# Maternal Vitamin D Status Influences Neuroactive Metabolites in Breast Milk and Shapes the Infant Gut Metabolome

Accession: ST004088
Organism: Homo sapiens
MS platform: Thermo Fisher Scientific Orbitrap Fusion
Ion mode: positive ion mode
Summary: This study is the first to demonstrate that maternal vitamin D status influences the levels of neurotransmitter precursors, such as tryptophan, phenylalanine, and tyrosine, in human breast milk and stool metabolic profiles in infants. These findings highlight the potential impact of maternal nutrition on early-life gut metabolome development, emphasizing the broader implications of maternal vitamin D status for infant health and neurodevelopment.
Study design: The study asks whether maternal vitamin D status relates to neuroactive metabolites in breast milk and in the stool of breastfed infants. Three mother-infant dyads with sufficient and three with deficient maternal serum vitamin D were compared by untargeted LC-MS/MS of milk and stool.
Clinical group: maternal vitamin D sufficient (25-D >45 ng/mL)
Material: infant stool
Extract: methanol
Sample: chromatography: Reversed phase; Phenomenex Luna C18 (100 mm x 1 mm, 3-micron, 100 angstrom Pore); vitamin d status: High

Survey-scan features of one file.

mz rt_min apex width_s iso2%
216.6122 19.28 2.8e4 10 -
207.6068 19.28 2.8e4 9 -
235.6079 19.28 3.1e4 10 -
376.2808 19.28 2.4e4 8 -
215.5930 19.28 2.1e4 9 -
183.0126 19.29 6.1e4 12 -
376.2701 19.29 5.7e4 12 -
121.0648 19.29 3.1e4 11 -
184.0051 19.31 6.3e4 11 -
129.0546 19.32 7.6e4 5 -
303.2317 19.32 4.4e4 10 -
321.2423 19.32 1.8e4 11 -
377.2557 19.33 2.4e4 4 -
307.2478 19.33 2.0e4 12 -
221.1536 19.34 2.0e4 13 -
111.5220 19.35 2.6e4 147 -
431.3152 19.39 2.9e4 13 -
482.2280 19.39 2.3e4 11 -
387.1929 19.40 5.2e4 9 -
433.3309 19.40 2.7e4 11 -
351.1801 19.44 2.1e4 8 -
327.2318 19.46 5.8e4 29 -
343.2663 19.46 2.7e4 113 -
129.0546 19.48 8.9e4 16 -
376.2513 19.50 2.1e4 6 -
454.3887 19.51 4.8e4 11 -
264.1243 19.54 2.0e4 9 -
426.2613 19.55 4.5e4 10 -
174.9567 19.58 2.4e4 162 -
159.1492 19.60 3.0e4 10 -
468.3081 19.60 2.9e4 9 -
129.0546 19.65 8.7e4 3 -
209.1900 19.66 2.9e4 17 -
432.2377 19.67 4.3e4 9 -
415.2113 19.68 1.4e5 10 5
183.1380 19.69 1.9e4 16 -
371.3323 19.71 4.4e4 16 -
389.2684 19.72 5.5e4 11 -
460.2690 19.72 3.7e4 11 -
385.3423 19.73 1.2e5 10 -
129.0546 19.73 8.9e4 10 -
295.2267 19.73 4.0e4 23 -
371.3286 19.76 5.9e4 20 -
295.1903 19.78 5.0e4 11 -
175.1118 19.79 2.5e4 21 -
183.0805 19.81 3.2e4 13 -
200.9724 19.83 4.4e4 422 -
306.2638 19.86 2.7e4 10 -
415.3205 19.86 2.3e4 10 -
319.2267 19.89 3.3e4 11 -
129.0546 19.91 9.0e4 11 -
211.1329 19.91 2.1e4 33 -
371.3317 19.94 5.5e4 9 -
519.3094 19.99 4.3e4 11 -
250.1186 20.00 2.9e4 10 -
391.1076 20.02 1.8e4 9 -
251.1642 20.05 4.4e4 11 -
297.2424 20.09 2.3e4 39 -
102.0339 20.10 2.5e4 340 -
129.0546 20.12 9.0e4 11 -
339.2682 20.12 2.0e4 11 -
402.2672 20.15 3.2e4 15 -
503.3145 20.17 2.4e4 14 -
593.4449 20.19 6.4e4 10 -
502.2828 20.20 5.8e4 15 -
371.3294 20.20 4.9e4 7 -
224.1182 20.20 2.0e4 12 -
371.3006 20.25 4.0e4 4 -
195.1380 20.28 2.1e4 21 -
534.2539 20.28 2.3e4 8 -
371.3286 20.29 4.4e4 9 -
219.1128 20.29 3.8e4 10 -
174.1277 20.31 4.4e4 12 -
411.3579 20.32 8.7e4 10 -
383.3306 20.32 3.6e4 32 -
562.2850 20.32 2.1e4 9 -
517.2274 20.33 2.1e4 10 -
416.3732 20.35 1.1e5 146 -
153.9934 20.36 2.2e4 420 -
410.2722 20.38 5.0e4 14 -
639.4090 20.39 1.9e4 11 -
244.2271 20.39 3.7e4 11 -
428.3813 20.40 3.4e4 333 -
310.2345 20.41 2.2e4 9 -
371.3292 20.42 5.3e4 14 -
210.1853 20.42 4.6e4 11 -
341.3971 20.43 3.7e4 10 -
111.5220 20.45 2.4e4 27 -
129.0546 20.45 9.4e4 5 -
340.3937 20.46 1.4e5 11 -
227.2006 20.46 2.3e4 26 -
386.3991 20.48 7.8e4 10 -
387.4025 20.51 2.3e4 9 -
129.0546 20.52 9.2e4 5 -
112.9668 20.55 2.5e4 425 -
371.3008 20.55 5.5e4 11 -
129.0546 20.57 9.5e4 4 -
355.2632 20.59 2.7e4 12 18
374.2768 20.60 3.0e4 10 -
373.2735 20.62 1.2e5 10 -
371.3291 20.62 4.9e4 11 -
541.1262 20.63 1.8e4 14 -
129.0546 20.64 9.0e4 3 -
456.4043 20.64 3.5e4 9 -
167.9986 20.64 1.8e4 394 -
377.1954 20.66 2.4e4 10 -
170.0964 20.67 8.7e4 12 -
440.2768 20.70 9.7e4 10 -
371.3392 20.72 1.9e4 5 -
371.3006 20.73 5.3e4 9 -
482.3237 20.77 1.9e4 8 -
129.0546 20.82 9.3e4 10 -
371.3007 20.84 6.5e4 12 -
371.3285 20.88 4.1e4 7 -
224.1182 20.90 2.0e4 20 -
490.4250 20.90 3.8e4 11 -
546.4875 20.91 2.3e4 12 -
429.3723 20.94 2.2e4 22 -
190.1339 20.94 1.9e4 25 -
230.0893 20.96 1.8e4 12 -
394.2772 20.97 9.4e4 10 -
229.0859 20.98 1.2e5 11 -
354.2851 20.99 2.6e4 11 -
371.3007 21.04 5.8e4 10 -
514.2827 21.04 2.6e4 15 -
195.9935 21.05 2.9e4 421 -
189.1274 21.05 2.0e4 35 -
371.3386 21.07 1.9e4 2 -
129.0546 21.07 1.0e5 4 -
371.3307 21.07 5.0e4 3 -
403.2801 21.10 2.8e4 10 -
399.3580 21.12 3.8e4 9 -
197.1536 21.12 3.1e4 15 -
129.0546 21.12 1.0e5 2 -
371.3007 21.14 5.9e4 5 -
253.1798 21.15 5.0e4 12 -
129.0546 21.19 9.9e4 5 -
371.3007 21.21 5.6e4 7 -
299.2580 21.22 5.6e4 11 -
281.2475 21.24 3.1e4 12 -
400.4147 21.25 4.1e4 11 -
129.0546 21.26 9.9e4 2 -
126.9720 21.26 2.1e4 350 -
129.0547 21.28 9.5e4 3 -
437.3118 21.28 2.0e4 11 -
165.9829 21.30 3.0e4 221 -
400.2804 21.30 2.6e4 10 -
111.5220 21.30 2.5e4 64 -
392.2542 21.31 4.0e4 10 -
295.2267 21.35 2.3e4 18 -
371.3005 21.36 4.7e4 3 -
321.2423 21.40 3.0e4 11 -
371.3006 21.41 4.6e4 3 -
406.2736 21.42 2.5e4 39 -
124.0870 21.43 8.2e4 251 -
219.1955 21.43 6.8e4 11 -
129.0546 21.44 1.0e5 6 -
430.8878 21.51 2.0e4 8 -
285.9324 21.51 2.0e4 9 -
297.1467 21.52 1.9e4 10 -
165.9829 21.53 2.8e4 25 -
284.9340 21.53 2.1e4 8 -
251.1278 21.53 1.9e4 11 -
129.0546 21.55 1.0e5 4 -
371.3006 21.58 6.3e4 6 -
211.1693 21.60 3.0e4 31 -
200.2009 21.60 2.5e4 18 -
311.2422 21.64 1.1e5 10 -
621.4760 21.66 2.2e4 9 -
234.1852 21.66 2.1e4 11 -
315.1954 21.68 2.3e4 9 -
371.3002 21.70 5.8e4 6 -
351.2642 21.72 3.0e4 15 -
369.2934 21.74 2.3e4 11 -
129.0546 21.74 1.1e5 6 -
489.1923 21.75 2.3e4 161 -
324.7518 21.77 2.8e4 9 -
371.3007 21.78 5.9e4 9 -
279.1590 21.79 1.2e5 11 -
324.2501 21.79 6.0e4 10 -
149.0233 21.80 1.3e5 12 -
156.9907 21.80 1.1e5 263 -
167.0339 21.80 5.2e4 10 -
129.0546 21.83 1.1e5 6 -
413.3735 21.83 6.7e4 11 -
371.2573 21.83 2.0e4 11 -
371.3287 21.88 6.0e4 15 -
456.2984 21.91 2.5e4 10 -
165.9829 21.93 2.6e4 5 -
276.1232 21.93 2.1e4 10 -
124.0869 21.94 7.5e4 3 -
279.2318 21.94 4.8e4 14 -
414.4303 21.95 1.2e5 11 6
523.2973 21.99 2.2e4 7 -
295.6425 22.00 9.0e4 12 -
371.3006 22.00 6.1e4 4 -
297.6483 22.00 5.1e4 11 -
518.3211 22.00 5.0e4 9 -
524.2991 22.00 3.5e4 8 -
295.6481 22.00 2.6e4 10 -
268.1487 22.00 1.8e4 8 -
184.1121 22.01 2.7e4 10 -
298.6459 22.01 1.8e4 12 -
129.0546 22.02 1.0e5 2 -
267.6470 22.03 5.7e4 11 -
522.7950 22.03 3.0e4 8 -
298.1444 22.04 6.2e4 11 -
165.9829 22.04 2.5e4 7 -
129.0546 22.05 9.7e4 2 -
295.2267 22.06 2.0e4 16 -
129.0546 22.09 1.0e5 6 -
371.3290 22.09 5.1e4 9 -
111.5220 22.09 2.7e4 27 -
233.1536 22.10 7.7e4 10 -
316.2481 22.11 2.9e4 10 -
296.1462 22.11 2.3e4 4 -
371.3006 22.15 5.4e4 11 -
484.4355 22.15 2.1e4 9 -
327.0780 22.17 3.5e4 12 -
367.1805 22.17 1.8e4 9 -
237.2213 22.19 9.1e4 11 -
219.2107 22.19 3.0e4 11 -
370.1885 22.19 2.3e4 9 -
371.3287 22.21 6.1e4 20 -
111.5220 22.24 2.7e4 21 -
258.6225 22.24 2.0e4 9 -
419.3017 22.24 1.9e4 11 -
129.0546 22.26 1.0e5 7 -
129.0546 22.30 1.0e5 2 -
212.0529 22.30 6.3e4 11 -
566.3864 22.32 1.2e5 10 7
371.3006 22.33 6.2e4 7 -
265.2162 22.35 2.8e4 12 -
129.0546 22.36 1.1e5 4 -
371.3004 22.36 6.0e4 2 -
112.0180 22.38 1.1e5 284 -
289.1539 22.38 4.2e4 9 -
129.0546 22.39 1.1e5 3 -
312.2297 22.42 2.4e4 10 -
165.9829 22.43 3.0e4 44 -
129.0546 22.47 1.1e5 5 -
257.6248 22.50 9.7e4 11 -
279.2318 22.50 4.8e4 21 -
312.2532 22.53 3.7e4 10 -
516.2122 22.53 1.9e4 11 -
439.2775 22.53 6.1e4 11 -
258.6224 22.53 4.3e4 11 -
256.6245 22.53 2.7e4 10 -
371.3294 22.56 5.6e4 6 -
371.3375 22.56 2.1e4 11 -
204.1383 22.57 2.2e4 11 -
228.1251 22.57 1.8e4 11 -
129.0546 22.58 1.1e5 5 -
371.3288 22.62 5.5e4 5 -
129.0546 22.63 1.1e5 3 -
209.1536 22.63 2.3e4 19 -
482.3600 22.65 1.2e5 11 5
129.0546 22.65 1.1e5 2 -
236.1726 22.65 4.9e4 12 -
129.0546 22.68 1.1e5 4 -
438.2975 22.70 6.9e4 11 -
607.4128 22.72 5.0e4 10 -
387.2851 22.73 2.3e4 11 -
249.1849 22.74 6.2e4 12 -
365.1362 22.75 2.1e4 9 -
303.2318 22.75 5.0e4 14 -
129.0546 22.76 1.1e5 3 -
480.3444 22.76 7.8e4 11 -
371.3004 22.77 5.7e4 4 -
129.0546 22.80 1.2e5 5 -
371.3428 22.81 2.0e4 7 -
371.3006 22.83 6.8e4 19 -
388.3419 22.84 6.2e4 416 -
329.2474 22.85 3.9e4 10 -
308.2794 22.85 2.2e4 12 -
291.2530 22.88 3.1e4 12 -
165.9829 22.88 2.8e4 10 -
294.2063 22.89 2.2e4 9 -
313.2350 22.90 3.2e4 11 -
221.1172 22.90 2.7e4 11 -
129.0546 22.93 1.1e5 5 -
271.2267 22.94 4.6e4 13 -
360.2745 22.94 2.4e4 11 -
247.2267 22.95 1.9e4 13 -
147.0652 22.96 8.8e4 581 -
203.1430 22.98 2.3e4 16 -
522.3547 23.00 3.8e4 12 -
325.2579 23.06 5.0e4 10 -
277.2162 23.06 4.0e4 11 -
129.0546 23.06 1.1e5 5 -
295.2267 23.06 8.9e4 12 -
112.0180 23.08 1.1e5 13 -
355.2245 23.08 2.0e4 10 -
335.2692 23.10 6.2e4 16 -
112.0180 23.11 1.1e5 6 -
329.2475 23.14 4.1e4 10 -
587.2854 23.15 3.8e4 13 -
165.9829 23.15 2.9e4 41 -
401.3008 23.15 3.1e4 10 -
371.3007 23.18 6.3e4 7 -
129.0546 23.19 1.1e5 5 -
112.0180 23.19 1.1e5 3 -
129.0546 23.25 1.1e5 12 -
371.3287 23.25 6.1e4 38 -
343.1540 23.25 3.7e4 22 -
163.0754 23.26 5.7e4 24 -
371.2979 23.30 5.0e4 4 -
227.1278 23.31 1.9e4 19 -
510.3548 23.32 7.7e4 12 -
371.3293 23.32 6.3e4 9 -
303.2318 23.32 3.3e4 22 -
183.1016 23.32 2.8e4 14 -
356.2796 23.32 2.5e4 10 -
361.2351 23.32 2.5e4 10 -
317.2087 23.36 3.1e4 10 -
282.0786 23.36 2.2e4 11 -
355.1778 23.37 1.2e5 12 -
393.1959 23.37 5.4e4 11 -
111.1169 23.37 2.6e4 11 -
125.1325 23.37 2.4e4 11 -
211.1693 23.38 6.1e4 11 -
225.1849 23.38 5.6e4 11 -
183.1380 23.38 3.5e4 11 -
171.1380 23.38 3.4e4 11 -
189.6194 23.38 3.1e4 11 -
169.1223 23.38 2.4e4 12 -
353.1774 23.38 2.2e4 11 -
299.2580 23.38 2.1e4 25 -
185.1536 23.38 4.5e4 10 -
239.2006 23.38 2.3e4 12 -
181.1587 23.38 2.1e4 11 -
365.1361 23.39 6.4e4 21 -
357.1732 23.39 4.6e4 11 -
179.1430 23.39 4.1e4 11 -
394.1804 23.39 3.8e4 11 -
588.2928 23.39 2.9e4 14 -
157.1223 23.39 2.5e4 11 -
321.2402 23.39 1.9e4 5 -
197.1536 23.40 5.1e4 12 -
193.1587 23.40 5.0e4 11 -
207.1743 23.40 4.6e4 11 -
199.1693 23.40 4.1e4 11 -
165.1274 23.40 2.8e4 11 -
189.1638 23.40 1.9e4 8 -
175.1481 23.41 2.3e4 10 -
167.1431 23.41 2.2e4 12 -
371.3006 23.42 6.5e4 8 -
129.0546 23.43 1.1e5 7 -
329.2474 23.48 9.5e4 20 -
421.2323 23.49 1.0e5 10 -
590.3060 23.49 7.3e4 13 -
234.6220 23.51 2.8e4 10 -
444.3081 23.52 3.5e4 9 -
251.2369 23.52 2.0e4 9 -
319.2266 23.52 1.9e4 15 -
512.4667 23.52 3.9e4 9 -
270.2508 23.53 2.5e4 10 -
269.2474 23.56 1.2e5 10 -
129.0546 23.57 1.2e5 3 -
129.0546 23.64 1.1e5 13 -
263.6323 23.65 2.4e4 14 -
371.3402 23.65 2.4e4 17 -
265.1342 23.65 2.3e4 12 -
285.1458 23.65 2.1e4 10 -
453.2931 23.66 5.3e4 12 -
413.3007 23.67 9.6e4 13 -
370.2739 23.67 4.9e4 17 -
265.6302 23.67 4.1e4 11 -
273.1849 23.67 2.4e4 10 -
326.2689 23.67 2.4e4 13 -
235.1329 23.67 2.2e4 7 -
264.6325 23.68 8.8e4 11 -
433.3173 23.69 4.3e4 11 -
371.3006 23.70 6.6e4 9 -
586.2772 23.71 1.8e4 12 -
588.2889 23.74 3.4e4 11 -
335.1252 23.75 2.2e4 11 -
205.0859 23.76 3.4e4 13 -
587.2853 23.76 9.0e4 12 -
165.9829 23.76 2.6e4 10 -
371.3288 23.77 6.4e4 17 -
285.2787 23.79 3.1e4 10 -
331.2672 23.79 1.4e5 11 -
312.2532 23.82 2.6e4 11 -
412.3419 23.83 2.0e4 10 -
371.3006 23.85 6.6e4 8 -
234.6220 23.85 4.4e4 10 -
401.3007 23.85 2.3e4 11 -
129.0546 23.86 1.1e5 6 -
590.3085 23.86 6.9e4 14 -
517.2824 23.89 3.2e4 23 -
593.3231 23.89 2.9e4 12 -
255.1479 23.90 2.2e4 72 -
446.3261 23.90 2.0e4 8 -
165.9829 23.92 3.0e4 31 -
383.3306 23.92 1.9e4 127 -
136.0216 23.98 1.4e5 25 -
112.0180 23.98 1.2e5 48 -
371.3006 23.98 6.7e4 10 -
273.1848 24.04 9.0e4 11 -
